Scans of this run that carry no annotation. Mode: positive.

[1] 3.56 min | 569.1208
strong (>30%): 120.057 133.979 177.944 226.946 230.888 281.045 370.199 382.212 426.799 448.979

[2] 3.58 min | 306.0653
strong (>30%): 124.112 125.118
medium (5-30%): 122.041 137.051 165.053 166.056 188.938 208.096 237.874 247.078

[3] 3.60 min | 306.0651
strong (>30%): 124.110 126.035 133.022 166.054 217.115
medium (5-30%): 135.096 199.137 259.141 285.006

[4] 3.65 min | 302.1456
strong (>30%): 117.066 132.092 145.102 147.115 157.102 159.115 187.143 196.060 200.158 253.204

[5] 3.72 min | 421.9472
strong (>30%): 260.038
medium (5-30%): 130.996 145.087 150.028 158.913 160.094 205.911 218.890 261.038 262.029

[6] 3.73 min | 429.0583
strong (>30%): 147.059 174.970 187.061 189.080 220.089 261.123 300.009 326.129 397.176 398.188

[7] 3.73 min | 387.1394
strong (>30%): 152.142 205.132
medium (5-30%): 110.095 111.110 117.064 137.055 147.078 178.118 205.158 364.910

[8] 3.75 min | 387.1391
strong (>30%): 152.143 205.130
medium (5-30%): 124.112 147.082 150.885 158.825 178.119 179.109 243.043 345.213

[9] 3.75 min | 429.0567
strong (>30%): 108.922 139.130 186.055 192.073 193.070 205.076 218.078 220.095 230.102 244.103

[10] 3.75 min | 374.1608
strong (>30%): 151.096 192.106 201.164 235.138 239.156 277.141 289.133 290.092 314.895 315.058

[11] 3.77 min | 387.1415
strong (>30%): 178.119 205.132
medium (5-30%): 126.957 137.125 152.141 169.151 175.073 206.133 266.140 344.224

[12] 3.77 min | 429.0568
strong (>30%): 189.077 205.075 220.096 397.173
medium (5-30%): 160.076 192.068 216.090 227.078 273.124 398.178

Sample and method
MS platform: maXis
Extract: methanol
Run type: standard
Material: 2-(2-Methoxy-phenyl)-5-oxo-tetrahydro-furan-3-carboyl-lupinine
Method: Bruker maXis qTOF, C18, positive ESI, data-dependent MS/MS
Project: Pretwick Phytochemical Library (NIH)
Accession: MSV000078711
